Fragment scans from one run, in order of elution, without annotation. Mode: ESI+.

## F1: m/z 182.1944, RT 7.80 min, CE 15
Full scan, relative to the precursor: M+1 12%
107.065=100.0
108.083=20.2
111.066=30.3
126.118=29.2
139.023=19.1
156.014=16.9
182.192=37.9
182.198=93.1

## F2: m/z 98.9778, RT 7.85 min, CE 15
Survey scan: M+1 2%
59.928=53.3
62.967=31.7
67.054=100.0
67.997=28.3
70.044=30.0
78.105=25.0
81.056=26.7
81.937=53.2

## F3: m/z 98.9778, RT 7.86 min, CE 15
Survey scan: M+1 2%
59.143=100.0
65.568=44.5
75.399=32.8
81.410=28.4
86.158=31.3

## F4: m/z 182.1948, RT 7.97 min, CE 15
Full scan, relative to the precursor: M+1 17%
59.060=100.0
98.061=4.4
126.085=6.9
135.937=4.3
146.845=6.2
157.054=6.6
157.848=10.1
174.859=18.8
178.827=14.9
182.196=22.0

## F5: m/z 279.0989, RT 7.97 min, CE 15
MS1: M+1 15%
108.980=9.9
171.038=8.6
173.056=19.5
201.044=22.9
201.052=100.0
202.053=13.4
210.096=8.8
260.020=10.7
263.213=11.0
279.098=91.3

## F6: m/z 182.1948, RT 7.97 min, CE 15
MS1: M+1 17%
109.077=42.6
151.135=73.8
168.165=100.0
182.192=59.0

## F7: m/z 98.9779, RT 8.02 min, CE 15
53.903=26.7
61.967=43.1
63.996=37.7
64.023=100.0
64.963=21.2
70.029=22.6
73.010=39.7
89.079=18.5
91.860=21.9
97.026=18.3

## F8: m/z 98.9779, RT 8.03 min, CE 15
58.628=44.4
58.694=97.2
59.633=80.6
65.288=44.4
78.571=40.6
83.208=100.0
92.301=69.4

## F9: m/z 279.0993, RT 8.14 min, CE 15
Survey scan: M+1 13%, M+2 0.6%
63.905=5.8
77.042=5.0
103.909=7.3
128.064=6.7
151.942=13.1
170.030=5.0
201.050=100.0
202.055=8.6
267.818=7.3
279.097=30.1

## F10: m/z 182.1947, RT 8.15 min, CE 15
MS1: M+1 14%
54.908=100.0
68.087=34.9
69.012=26.0
70.899=24.5
83.969=43.2
95.913=67.2
135.998=26.0
166.043=25.5
172.080=30.7
172.145=27.1

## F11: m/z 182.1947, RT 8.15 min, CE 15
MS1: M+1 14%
79.034=19.5
94.908=19.5
107.134=100.0
124.900=33.8
145.031=33.8
148.113=24.7
153.947=81.8
182.196=74.0

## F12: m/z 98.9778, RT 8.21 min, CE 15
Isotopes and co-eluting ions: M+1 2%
54.902=16.3
62.030=14.8
62.087=89.6
66.945=36.6
72.061=100.0
73.076=32.2
79.004=39.1
89.063=22.8
91.102=11.8
92.126=27.7

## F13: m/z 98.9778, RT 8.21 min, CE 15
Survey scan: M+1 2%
60.991=100.0
62.090=82.5
74.937=46.5

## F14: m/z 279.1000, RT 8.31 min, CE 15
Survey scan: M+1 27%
55.948=67.5
56.081=49.5
63.992=51.5
68.988=37.8
75.997=36.5
124.080=91.5
154.834=63.1
158.961=39.2
201.050=100.0
279.100=77.3

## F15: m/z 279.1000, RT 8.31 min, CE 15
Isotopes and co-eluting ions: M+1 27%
109.027=12.4
117.988=20.0
173.054=14.3
173.061=14.1
183.041=11.4
201.050=100.0
214.181=14.0
231.777=17.1
266.762=16.3
279.100=76.2

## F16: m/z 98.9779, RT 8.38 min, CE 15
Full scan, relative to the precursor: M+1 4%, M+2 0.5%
53.341=32.6
54.953=50.0
56.341=32.6
69.974=31.6
73.469=47.8
79.365=32.6
79.660=38.8
91.605=41.3
93.474=100.0

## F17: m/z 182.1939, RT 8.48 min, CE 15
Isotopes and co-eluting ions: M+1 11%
63.893=51.4
72.053=76.7
77.919=54.6
79.109=49.4
87.029=100.0
87.111=75.7
115.142=82.6
126.123=52.0
146.921=48.4
155.813=54.0

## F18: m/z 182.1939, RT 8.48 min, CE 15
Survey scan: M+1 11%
98.977=70.8
109.087=100.0
139.159=54.2
151.183=29.2
169.045=52.1
172.215=60.4
172.841=50.0
173.910=58.3
177.865=47.9
182.196=79.3

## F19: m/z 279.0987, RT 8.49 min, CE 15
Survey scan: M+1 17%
59.994=24.1
88.095=10.3
91.901=25.4
154.081=13.9
181.829=12.1
201.051=100.0
202.053=18.3
241.232=8.3
265.998=8.2
279.097=45.9

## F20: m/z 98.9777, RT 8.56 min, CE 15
76.156=25.0
76.531=41.7
78.202=19.4
86.091=43.1
87.175=100.0
89.997=20.8

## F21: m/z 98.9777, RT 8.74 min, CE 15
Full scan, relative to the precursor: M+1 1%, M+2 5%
50.918=39.7
51.894=32.1
57.951=41.9
58.068=32.1
63.982=53.0
66.937=31.2
74.897=30.3
80.996=59.4
96.890=100.0
97.126=37.6

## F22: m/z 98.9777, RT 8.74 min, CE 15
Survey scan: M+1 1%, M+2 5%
57.541=23.2
63.272=73.3
71.981=32.2
76.560=43.3
90.622=100.0
91.415=24.5

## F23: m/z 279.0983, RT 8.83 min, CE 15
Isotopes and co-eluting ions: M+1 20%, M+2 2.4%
77.073=15.3
123.002=10.6
174.064=19.7
183.039=13.2
201.051=100.0
202.055=20.8
212.132=10.9
237.150=26.8
259.146=13.2
279.098=81.3

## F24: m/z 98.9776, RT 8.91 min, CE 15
54.499=22.5
59.349=35.0
64.403=17.5
65.233=20.0
66.195=48.5
67.399=51.0
81.836=22.2
83.982=18.8
94.528=100.0

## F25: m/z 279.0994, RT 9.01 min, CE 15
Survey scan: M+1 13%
89.901=57.7
95.058=86.7
106.098=59.1
111.071=68.5
125.071=50.9
150.892=81.8
189.049=48.9
196.220=57.7
201.049=100.0
275.345=49.2

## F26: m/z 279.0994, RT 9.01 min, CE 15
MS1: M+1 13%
54.046=8.8
77.041=10.7
88.952=9.2
95.005=9.8
138.961=10.7
195.031=23.2
201.051=100.0
202.052=9.0
212.967=41.1
279.099=57.2

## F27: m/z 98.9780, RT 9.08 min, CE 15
58.160=70.2
60.400=42.8
60.524=34.3
61.465=22.6
68.795=26.2
72.354=19.0
79.212=17.9
82.131=39.3
89.358=27.4
97.001=100.0

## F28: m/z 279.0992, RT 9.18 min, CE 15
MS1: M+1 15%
79.997=34.3
90.875=6.6
171.037=12.4
172.044=11.2
197.135=10.1
201.050=100.0
202.054=29.8
215.039=7.4
245.296=17.2
279.100=38.0

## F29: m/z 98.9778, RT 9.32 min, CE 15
50.899=79.9
50.920=55.7
62.884=71.8
64.036=74.5
67.083=98.7
78.065=58.4
81.095=56.4
81.923=85.3
91.957=100.0
95.042=80.5

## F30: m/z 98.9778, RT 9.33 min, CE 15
50.813=67.5
52.566=100.0
59.789=62.5
74.225=70.0
80.868=42.0
84.298=82.5
87.742=44.1

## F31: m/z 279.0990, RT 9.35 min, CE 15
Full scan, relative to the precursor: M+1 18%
85.958=46.3
91.982=29.7
128.854=32.4
137.116=28.1
201.049=100.0
202.054=30.8
215.757=29.4
254.262=34.5
276.202=27.1
279.099=63.8

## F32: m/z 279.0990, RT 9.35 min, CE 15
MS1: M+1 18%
92.858=39.6
108.902=9.1
116.152=20.9
129.071=11.0
139.122=9.9
201.049=100.0
202.054=17.9
236.181=13.7
257.875=31.8
279.098=77.4

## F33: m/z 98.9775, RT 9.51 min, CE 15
54.945=42.8
55.903=67.6
58.900=39.1
58.957=64.7
62.049=100.0
63.010=37.0
81.021=63.9
81.984=41.6
88.104=43.3
90.007=35.7

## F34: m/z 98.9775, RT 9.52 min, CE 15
63.335=6.1
65.138=13.8
74.515=10.1
78.633=7.2
79.570=6.1
82.145=6.1
89.202=14.6
91.804=17.0
97.432=100.0

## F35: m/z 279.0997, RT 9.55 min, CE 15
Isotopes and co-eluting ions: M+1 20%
59.904=26.2
66.960=36.0
77.873=32.9
87.021=21.7
145.920=23.2
201.051=100.0
202.134=25.0
206.140=27.6
267.296=33.8
279.098=64.0

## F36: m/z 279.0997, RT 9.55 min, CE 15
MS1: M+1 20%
115.058=11.8
128.065=15.6
151.093=5.8
152.917=6.0
165.093=9.0
171.041=6.7
201.052=100.0
202.051=19.1
226.217=32.8
279.100=33.3

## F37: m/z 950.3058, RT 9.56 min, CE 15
443.306=100.0
444.307=19.5
548.530=26.0
752.714=24.1
847.064=22.3
853.814=21.8
865.937=21.5
884.449=35.8
904.811=24.7
950.304=21.9

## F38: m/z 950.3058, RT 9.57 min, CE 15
244.280=12.0
260.291=14.2
271.835=13.0
443.304=100.0
444.305=37.4
506.458=12.9
676.385=12.1
916.109=12.0
923.128=13.0
950.312=12.8

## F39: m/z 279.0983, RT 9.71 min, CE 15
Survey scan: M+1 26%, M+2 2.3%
54.927=16.9
55.989=18.4
73.902=19.7
100.079=19.0
160.101=17.6
189.016=27.6
201.051=100.0
204.971=26.5
246.041=20.6
279.101=73.1

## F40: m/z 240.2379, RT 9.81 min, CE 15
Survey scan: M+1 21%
53.035=39.9
64.964=34.4
76.051=32.9
78.070=42.3
81.959=52.8
87.945=33.8
134.086=37.0
142.148=27.4
192.172=47.8
240.239=100.0

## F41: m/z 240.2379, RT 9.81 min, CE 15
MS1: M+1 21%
67.056=22.1
82.880=17.0
118.097=47.4
149.027=15.6
149.073=20.7
149.914=31.9
200.787=32.6
230.187=26.7
232.786=100.0
240.236=43.0

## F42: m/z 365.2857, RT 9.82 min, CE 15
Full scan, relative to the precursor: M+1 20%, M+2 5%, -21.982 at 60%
100.092=31.6
135.090=52.2
173.181=58.1
179.039=32.6
240.237=100.0
262.221=39.0
307.280=77.9
325.700=31.8
346.164=35.9
365.288=42.3

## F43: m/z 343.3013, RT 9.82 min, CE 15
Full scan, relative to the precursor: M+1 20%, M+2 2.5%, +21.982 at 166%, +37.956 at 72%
81.072=2.1
183.078=3.0
226.221=10.0
227.229=2.1
240.237=100.0
241.236=3.2
241.242=10.5
242.246=2.0

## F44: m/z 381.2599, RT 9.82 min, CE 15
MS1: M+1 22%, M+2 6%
81.073=39.6
120.040=33.9
136.063=54.8
240.229=39.6
240.239=100.0
280.746=49.0
285.771=77.8
323.245=36.0
348.179=39.6
381.259=31.7

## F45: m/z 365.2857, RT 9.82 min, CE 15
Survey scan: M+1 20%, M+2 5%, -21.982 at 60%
71.087=3.4
126.055=7.0
220.152=24.5
240.238=68.5
241.241=20.0
262.221=35.3
289.124=3.4
307.278=100.0
308.282=29.2
365.285=50.9

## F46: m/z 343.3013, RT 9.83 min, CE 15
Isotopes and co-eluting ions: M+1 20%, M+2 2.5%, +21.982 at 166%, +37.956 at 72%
95.088=2.4
183.178=4.2
226.222=3.7
240.237=100.0
241.240=18.2
242.244=3.7

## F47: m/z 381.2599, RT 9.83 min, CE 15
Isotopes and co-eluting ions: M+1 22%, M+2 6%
98.064=38.8
136.064=100.0
240.235=58.2
240.242=78.6
241.242=49.4
256.160=41.2
287.914=41.2
317.073=58.8
337.252=54.1
381.258=73.6

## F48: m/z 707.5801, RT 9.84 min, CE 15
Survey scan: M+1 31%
81.898=26.7
201.148=14.0
307.280=24.7
365.286=100.0
366.288=17.8
388.082=14.3
408.141=17.3
437.731=16.7
675.954=16.8
703.576=18.0

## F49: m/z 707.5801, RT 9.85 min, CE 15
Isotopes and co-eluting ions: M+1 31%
185.834=8.3
240.237=13.7
259.149=8.0
262.220=10.2
307.278=32.3
365.287=100.0
366.285=8.4
366.292=6.6
641.245=6.2
707.583=30.7

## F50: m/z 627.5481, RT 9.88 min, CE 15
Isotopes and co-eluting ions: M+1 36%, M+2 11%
63.952=61.2
71.900=100.0
100.955=58.7
133.107=59.2
244.956=48.8
341.315=58.7
460.174=49.6
516.416=48.3
539.067=54.6
627.547=84.9

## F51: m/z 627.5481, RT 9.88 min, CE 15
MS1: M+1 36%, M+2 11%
79.032=29.3
91.052=66.5
132.108=52.9
269.290=72.0
298.864=39.5
341.311=57.4
383.228=54.5
577.982=32.6
614.312=81.0
627.548=100.0

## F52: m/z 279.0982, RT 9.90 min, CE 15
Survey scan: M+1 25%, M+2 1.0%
95.053=15.7
154.929=23.3
188.115=17.2
201.050=100.0
202.052=12.7
202.058=17.9
244.777=14.0
266.197=11.5
267.899=18.0
279.100=72.8

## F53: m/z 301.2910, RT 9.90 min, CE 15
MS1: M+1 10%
60.917=13.8
113.091=11.9
121.890=11.4
122.135=16.2
131.943=10.8
188.971=14.3
240.238=100.0
241.243=19.1
269.781=13.5
272.250=10.8

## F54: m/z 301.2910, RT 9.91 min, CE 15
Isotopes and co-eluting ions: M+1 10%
52.035=5.5
98.001=9.6
163.865=13.3
226.225=6.2
231.259=3.3
234.104=5.2
240.238=100.0
241.234=6.7
241.238=12.7
277.188=3.0

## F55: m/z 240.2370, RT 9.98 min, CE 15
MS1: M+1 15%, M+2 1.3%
55.999=43.9
70.038=47.6
90.029=82.1
136.020=100.0
143.900=54.2
164.953=48.6
171.830=49.0
183.997=59.4
235.175=48.6
240.236=65.7

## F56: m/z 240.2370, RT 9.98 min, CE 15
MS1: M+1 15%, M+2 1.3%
100.902=9.7
121.150=12.8
126.107=13.6
129.021=8.2
131.076=8.7
172.090=23.6
173.869=11.5
212.205=11.0
213.972=5.9
240.236=100.0

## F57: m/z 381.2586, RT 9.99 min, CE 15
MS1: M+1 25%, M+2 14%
72.047=47.3
126.056=36.6
136.065=59.8
196.086=38.4
240.235=100.0
317.393=49.1
335.240=50.9
341.422=47.3
343.403=47.3
366.209=33.9

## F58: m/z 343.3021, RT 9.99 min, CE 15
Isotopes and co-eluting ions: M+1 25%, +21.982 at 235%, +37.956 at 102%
97.108=2.8
109.102=3.4
215.148=2.7
226.221=6.6
240.237=100.0
241.240=19.2
338.277=3.5
340.352=2.3

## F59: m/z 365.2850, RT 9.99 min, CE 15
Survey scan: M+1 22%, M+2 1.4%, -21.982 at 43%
96.046=15.8
116.931=12.7
240.236=100.0
262.218=42.8
262.288=17.7
263.226=20.8
307.280=87.6
308.282=46.5
365.281=15.6
365.288=28.2

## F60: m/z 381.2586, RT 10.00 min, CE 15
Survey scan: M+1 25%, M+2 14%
116.002=100.0
120.008=42.8
158.164=64.9
187.136=84.4
193.959=58.4
259.222=67.5
271.180=44.2
279.152=39.0
327.201=53.2
381.259=63.6

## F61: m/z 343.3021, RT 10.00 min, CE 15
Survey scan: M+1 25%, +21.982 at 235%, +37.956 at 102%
120.068=3.0
226.222=6.2
227.224=4.5
240.238=100.0
241.233=2.5
241.242=11.1
328.325=2.4

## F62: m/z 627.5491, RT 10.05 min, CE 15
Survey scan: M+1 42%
64.042=28.5
171.102=31.2
174.841=25.5
246.980=38.3
341.309=31.9
342.313=40.6
400.136=37.4
404.322=35.8
593.133=28.7
627.544=100.0

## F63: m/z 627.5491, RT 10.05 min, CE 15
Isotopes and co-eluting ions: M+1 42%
133.105=9.5
175.151=8.6
282.074=12.3
341.312=27.3
345.279=9.2
404.867=26.1
463.441=10.2
495.765=8.9
522.878=15.8
627.547=100.0

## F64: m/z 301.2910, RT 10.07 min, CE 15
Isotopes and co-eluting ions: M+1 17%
79.946=21.7
87.066=18.8
105.073=17.7
129.119=33.8
155.077=17.4
172.159=17.1
208.053=31.4
236.276=17.9
240.237=100.0
241.239=35.8

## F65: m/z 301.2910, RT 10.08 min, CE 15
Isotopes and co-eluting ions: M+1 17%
123.053=3.6
163.135=4.4
165.169=4.3
183.178=4.8
187.215=3.3
240.236=100.0
241.245=11.5
253.883=8.1
263.128=3.9
301.293=5.3

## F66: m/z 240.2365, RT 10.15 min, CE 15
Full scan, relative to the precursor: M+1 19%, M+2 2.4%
142.081=6.7
165.165=12.2
166.037=10.1
174.978=10.1
208.015=7.0
209.046=13.7
227.855=7.9
233.158=9.4
240.233=24.5
240.238=100.0

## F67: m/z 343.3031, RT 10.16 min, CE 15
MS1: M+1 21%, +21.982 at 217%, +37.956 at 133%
188.026=3.1
226.219=11.6
233.095=2.4
240.239=100.0
241.236=3.6
241.242=8.4
338.999=3.5

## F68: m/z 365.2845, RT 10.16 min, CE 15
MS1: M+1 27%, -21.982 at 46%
103.043=16.0
240.236=57.8
241.242=12.1
262.153=20.8
262.220=100.0
262.841=11.3
263.220=17.7
307.275=65.1
325.212=17.3
365.286=89.2

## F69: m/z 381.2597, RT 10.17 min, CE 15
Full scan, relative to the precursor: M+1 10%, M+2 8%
136.062=32.3
185.139=38.5
199.153=38.5
283.113=33.8
298.139=46.1
323.257=76.9
324.252=49.2
366.260=100.0
367.233=44.6
381.263=35.8

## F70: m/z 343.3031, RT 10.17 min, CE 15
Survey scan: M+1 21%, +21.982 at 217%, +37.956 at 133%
113.006=2.6
188.180=3.3
226.221=11.5
226.228=6.5
240.236=100.0
241.240=14.0
261.145=2.0

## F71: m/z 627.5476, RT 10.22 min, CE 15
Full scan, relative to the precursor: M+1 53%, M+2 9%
162.056=26.5
233.124=30.7
240.180=25.6
341.311=67.5
467.533=26.5
471.087=30.2
559.837=25.6
618.594=26.5
627.539=63.8
627.553=100.0

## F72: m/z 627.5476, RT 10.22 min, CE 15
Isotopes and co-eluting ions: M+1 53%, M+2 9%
91.056=11.1
161.137=9.2
185.064=8.8
341.311=34.7
342.315=9.6
395.325=15.0
409.801=12.0
462.307=10.0
562.628=12.7
627.550=100.0

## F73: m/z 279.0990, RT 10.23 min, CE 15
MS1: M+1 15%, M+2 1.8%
63.086=18.6
85.912=13.4
192.864=13.7
201.051=100.0
202.053=20.9
210.017=19.5
216.801=20.4
228.930=16.0
243.235=14.0
279.101=86.2

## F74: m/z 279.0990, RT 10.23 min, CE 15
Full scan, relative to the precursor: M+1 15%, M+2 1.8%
123.043=8.3
171.221=5.7
197.090=6.0
201.051=100.0
202.052=13.6
220.149=7.4
252.151=8.0
262.224=8.4
269.907=5.9
279.101=38.1

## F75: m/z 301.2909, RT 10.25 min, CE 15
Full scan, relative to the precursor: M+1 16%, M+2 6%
50.923=21.3
115.149=16.7
156.128=21.1
218.268=62.7
229.009=17.4
233.097=15.5
240.239=100.0
241.243=19.4
265.736=20.2
285.694=18.9

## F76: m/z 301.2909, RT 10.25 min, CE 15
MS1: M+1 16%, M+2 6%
79.884=4.9
84.866=12.7
146.099=5.1
163.018=5.5
240.237=100.0
241.241=4.0
252.292=3.8
272.884=3.8
286.241=11.8
291.847=4.4

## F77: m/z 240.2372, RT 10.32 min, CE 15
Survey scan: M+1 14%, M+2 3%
56.068=13.0
95.089=19.9
109.106=11.6
142.083=11.3
150.830=14.1
159.168=13.7
179.194=9.9
199.112=11.6
224.139=11.3
240.235=100.0

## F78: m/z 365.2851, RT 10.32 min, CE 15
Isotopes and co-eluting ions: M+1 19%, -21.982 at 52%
56.944=19.3
86.866=16.6
173.068=17.6
240.238=40.4
262.222=15.6
280.867=20.9
307.279=100.0
311.707=21.7
344.897=15.0
365.285=43.7

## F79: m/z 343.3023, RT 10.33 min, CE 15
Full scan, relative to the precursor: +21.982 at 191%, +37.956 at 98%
109.103=4.3
144.872=3.6
149.136=3.1
183.178=2.5
212.169=5.9
226.221=6.0
240.238=100.0
241.239=5.7
241.245=3.2
242.242=2.6

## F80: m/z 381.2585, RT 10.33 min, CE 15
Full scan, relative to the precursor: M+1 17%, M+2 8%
181.108=39.8
240.235=66.3
255.058=66.3
263.126=47.0
272.906=62.6
278.207=97.6
292.228=41.0
322.879=39.8
340.091=47.0
381.257=100.0

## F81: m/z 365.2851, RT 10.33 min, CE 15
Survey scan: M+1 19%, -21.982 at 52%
240.237=32.9
241.236=12.3
262.190=12.1
262.217=29.9
304.933=20.6
307.280=86.9
308.279=10.3
329.940=18.4
349.256=13.1
365.284=100.0

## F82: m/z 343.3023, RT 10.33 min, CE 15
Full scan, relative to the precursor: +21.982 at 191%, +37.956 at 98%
95.088=3.5
153.127=2.4
213.059=2.5
226.223=4.5
240.237=100.0
241.241=22.6

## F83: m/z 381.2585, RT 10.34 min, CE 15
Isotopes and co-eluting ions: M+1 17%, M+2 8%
136.063=100.0
159.060=25.2
177.107=29.3
210.117=26.0
240.237=97.6
243.011=31.7
282.248=28.5
323.130=23.6
332.835=20.3
337.219=21.1

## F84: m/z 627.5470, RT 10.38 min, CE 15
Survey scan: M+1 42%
71.020=16.7
81.073=17.0
113.063=19.0
268.734=20.4
341.310=54.8
342.316=37.4
358.678=19.8
423.292=22.4
563.891=16.4
627.547=100.0

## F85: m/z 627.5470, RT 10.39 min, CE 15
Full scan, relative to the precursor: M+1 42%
91.056=18.5
95.087=16.1
177.801=12.2
341.309=47.2
341.317=39.2
362.131=13.4
506.245=10.5
605.771=9.6
627.539=27.1
627.550=100.0

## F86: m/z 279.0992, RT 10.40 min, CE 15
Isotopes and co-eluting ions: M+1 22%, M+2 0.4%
124.849=11.3
127.057=8.8
128.066=14.7
183.041=9.3
201.051=100.0
202.052=9.9
216.226=9.3
251.116=12.8
264.848=14.2
279.101=39.2

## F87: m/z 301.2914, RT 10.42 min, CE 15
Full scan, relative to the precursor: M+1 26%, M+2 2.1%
60.894=7.3
98.004=10.5
128.004=7.9
166.991=9.2
167.941=11.6
218.971=7.1
240.238=100.0
260.246=8.4
271.196=11.7
280.022=7.7

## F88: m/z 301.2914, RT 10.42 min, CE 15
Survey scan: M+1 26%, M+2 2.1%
58.028=4.0
96.060=4.3
117.910=4.9
183.177=4.0
213.109=3.8
240.238=100.0
241.242=17.6
242.249=7.2
243.082=17.4
275.037=9.4

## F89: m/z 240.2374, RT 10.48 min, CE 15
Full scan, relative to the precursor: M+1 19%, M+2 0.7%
51.008=36.0
61.961=66.4
82.014=40.0
93.964=22.0
103.942=20.0
137.157=21.2
137.905=82.0
152.893=19.6
209.931=39.6
240.238=100.0

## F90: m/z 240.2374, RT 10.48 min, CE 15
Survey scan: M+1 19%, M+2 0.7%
58.980=16.4
77.041=18.4
88.078=10.8
107.019=11.6
126.829=13.6
131.128=11.2
142.069=7.9
158.015=6.8
230.741=24.9
240.236=100.0

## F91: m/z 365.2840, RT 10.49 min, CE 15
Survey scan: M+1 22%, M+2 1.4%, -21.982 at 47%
98.858=37.7
121.957=100.0
125.084=67.2
149.124=32.8
159.858=41.0
218.278=57.9
240.235=49.1
267.141=30.6
279.104=39.4
307.279=68.1

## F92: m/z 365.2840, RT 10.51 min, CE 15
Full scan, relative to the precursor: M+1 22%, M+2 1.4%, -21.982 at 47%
83.062=59.1
95.087=53.7
166.091=72.2
240.237=92.6
241.952=88.9
250.136=61.1
288.259=46.3
307.277=68.5
308.284=53.7
365.283=100.0

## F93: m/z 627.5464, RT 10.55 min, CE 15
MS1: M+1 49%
79.056=6.5
112.056=6.8
138.099=6.2
201.168=6.1
203.182=12.1
266.070=8.3
339.811=8.0
341.314=48.6
554.888=6.0
627.546=100.0

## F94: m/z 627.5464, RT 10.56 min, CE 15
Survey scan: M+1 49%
95.088=10.5
131.088=5.0
203.187=4.8
339.301=7.8
341.313=41.3
342.313=7.9
509.557=6.1
564.275=6.9
590.185=7.1
627.547=100.0

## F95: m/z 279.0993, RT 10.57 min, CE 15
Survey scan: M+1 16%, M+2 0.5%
95.008=10.2
171.041=13.1
183.042=13.7
201.050=100.0
202.057=19.5
209.844=13.6
212.885=17.7
224.981=17.2
232.924=13.9
279.100=64.1

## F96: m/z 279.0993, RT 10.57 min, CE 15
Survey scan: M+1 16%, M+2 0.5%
77.040=21.2
78.045=44.3
144.964=37.6
146.850=20.7
154.894=56.8
173.055=85.7
201.049=100.0
201.056=83.9
207.965=32.3
279.097=91.6

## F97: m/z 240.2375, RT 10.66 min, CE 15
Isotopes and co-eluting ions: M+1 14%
52.055=88.2
65.046=79.6
147.137=100.0
170.059=83.9
172.843=75.3
183.975=91.4
185.085=64.5
197.881=69.9
201.163=63.4
222.778=90.3

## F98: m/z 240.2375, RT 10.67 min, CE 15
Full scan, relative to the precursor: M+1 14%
55.048=55.7
71.086=46.1
98.974=43.3
143.878=61.9
151.002=37.1
158.100=34.0
181.096=35.6
190.068=34.0
205.049=61.9
240.241=100.0

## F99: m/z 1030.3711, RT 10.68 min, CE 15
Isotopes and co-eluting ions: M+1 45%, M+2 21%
61.965=6.6
136.065=8.9
287.898=7.5
421.297=19.8
428.046=28.4
523.368=100.0
524.368=27.7
533.834=7.4
975.105=7.4
1030.368=47.9

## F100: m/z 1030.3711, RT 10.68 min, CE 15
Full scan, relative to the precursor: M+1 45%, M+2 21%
136.065=7.5
261.130=9.8
421.292=12.4
428.045=29.3
523.366=100.0
524.370=42.6
525.368=18.7
527.391=6.7
1030.364=17.6
1030.380=38.0

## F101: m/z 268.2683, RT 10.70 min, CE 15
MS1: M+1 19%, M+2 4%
62.894=14.7
70.105=27.3
119.019=21.1
186.180=16.4
189.175=16.1
190.960=29.1
224.894=19.1
239.034=15.3
264.855=37.6
268.272=100.0

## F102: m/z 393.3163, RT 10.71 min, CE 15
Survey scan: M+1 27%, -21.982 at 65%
132.158=20.5
152.849=23.6
160.115=42.3
223.150=55.5
268.270=100.0
270.268=32.3
290.247=42.4
290.256=46.5
335.311=65.0
393.315=80.0

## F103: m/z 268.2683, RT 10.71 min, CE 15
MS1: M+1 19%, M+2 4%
79.056=10.7
95.087=25.6
102.136=22.8
128.150=12.6
132.061=27.5
153.889=28.9
211.207=14.9
241.073=21.9
268.266=39.3
268.272=100.0

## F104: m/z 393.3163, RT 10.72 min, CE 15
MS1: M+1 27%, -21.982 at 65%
175.132=9.5
268.270=34.7
290.247=23.2
290.255=9.3
311.134=16.2
333.254=11.9
335.312=100.0
336.313=25.7
367.722=10.5
393.314=56.7

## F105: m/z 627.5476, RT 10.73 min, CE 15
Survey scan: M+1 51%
121.102=7.2
271.243=6.2
307.823=9.6
341.312=36.1
341.320=10.0
342.315=9.0
416.310=5.8
446.806=12.3
545.412=5.9
627.547=100.0

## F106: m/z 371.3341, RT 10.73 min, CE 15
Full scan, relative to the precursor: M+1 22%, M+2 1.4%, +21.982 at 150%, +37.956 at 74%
254.257=3.4
268.269=100.0
269.274=14.6
271.931=2.6

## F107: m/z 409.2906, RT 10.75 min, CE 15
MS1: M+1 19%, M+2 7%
136.067=35.9
140.037=39.1
231.155=29.7
233.063=79.7
235.956=23.4
274.175=62.5
277.019=73.4
350.365=56.2
351.286=100.0
409.292=25.0

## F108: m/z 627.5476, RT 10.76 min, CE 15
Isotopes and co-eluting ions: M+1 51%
79.056=5.4
91.056=8.0
95.089=4.3
105.072=4.4
147.121=4.1
171.119=5.7
203.184=4.0
341.311=48.5
342.316=11.3
627.547=100.0

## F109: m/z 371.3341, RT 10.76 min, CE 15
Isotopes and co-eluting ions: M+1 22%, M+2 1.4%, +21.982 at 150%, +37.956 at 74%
189.157=3.2
254.250=3.0
268.269=100.0
269.274=22.5
271.887=4.4

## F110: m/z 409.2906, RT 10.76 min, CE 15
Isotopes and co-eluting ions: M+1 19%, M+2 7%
224.159=27.6
227.186=22.4
253.161=17.9
298.913=47.0
310.314=24.6
351.283=49.5
368.979=18.7
371.197=17.9
373.227=32.1
409.291=100.0

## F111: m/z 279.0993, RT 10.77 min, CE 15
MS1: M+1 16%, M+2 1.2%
129.074=14.0
171.040=11.0
171.959=14.7
173.056=16.7
201.050=100.0
243.036=24.2
260.955=16.1
264.736=13.3
272.870=15.2
279.097=53.5

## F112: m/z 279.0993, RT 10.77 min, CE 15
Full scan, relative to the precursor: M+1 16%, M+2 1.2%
133.027=3.9
172.041=8.3
173.055=15.2
201.050=100.0
202.053=18.4
202.058=10.4
234.989=9.4
257.714=4.1
268.854=6.1
279.101=71.6

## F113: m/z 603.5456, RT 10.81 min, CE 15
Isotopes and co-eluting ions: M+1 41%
84.034=31.3
90.021=29.2
112.853=22.8
178.101=27.1
378.913=28.8
391.478=27.8
397.103=25.3
483.144=28.1
537.499=23.2
603.554=100.0

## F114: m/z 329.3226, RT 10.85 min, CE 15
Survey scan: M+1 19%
102.019=12.4
106.998=11.4
150.154=15.2
194.186=12.0
206.854=13.7
268.270=100.0
269.275=19.7
270.272=20.6
290.255=11.8
311.693=11.8

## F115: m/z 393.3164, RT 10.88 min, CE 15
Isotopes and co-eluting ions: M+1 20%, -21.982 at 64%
123.164=36.3
126.053=61.2
190.948=43.6
234.103=53.9
265.841=37.3
290.252=70.5
334.280=52.9
335.314=100.0
337.866=45.6
376.651=42.5

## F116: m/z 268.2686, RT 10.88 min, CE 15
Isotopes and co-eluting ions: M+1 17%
97.103=15.1
129.952=10.0
176.064=15.5
184.119=22.4
190.127=11.4
230.130=18.7
234.173=10.5
240.231=16.0
262.309=11.0
268.272=100.0

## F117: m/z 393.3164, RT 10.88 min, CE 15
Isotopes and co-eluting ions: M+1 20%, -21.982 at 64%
113.046=10.9
131.076=21.9
183.898=10.6
246.010=10.3
268.270=16.8
290.253=21.9
306.702=13.3
335.311=100.0
376.218=10.6
393.316=50.9

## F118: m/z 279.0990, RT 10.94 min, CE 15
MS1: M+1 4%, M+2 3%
67.963=10.8
83.076=27.1
105.117=12.1
107.110=16.8
117.093=12.3
136.938=16.8
173.054=12.9
201.050=100.0
202.054=13.4
279.099=81.2

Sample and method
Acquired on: Waters SYNAPT G2-S
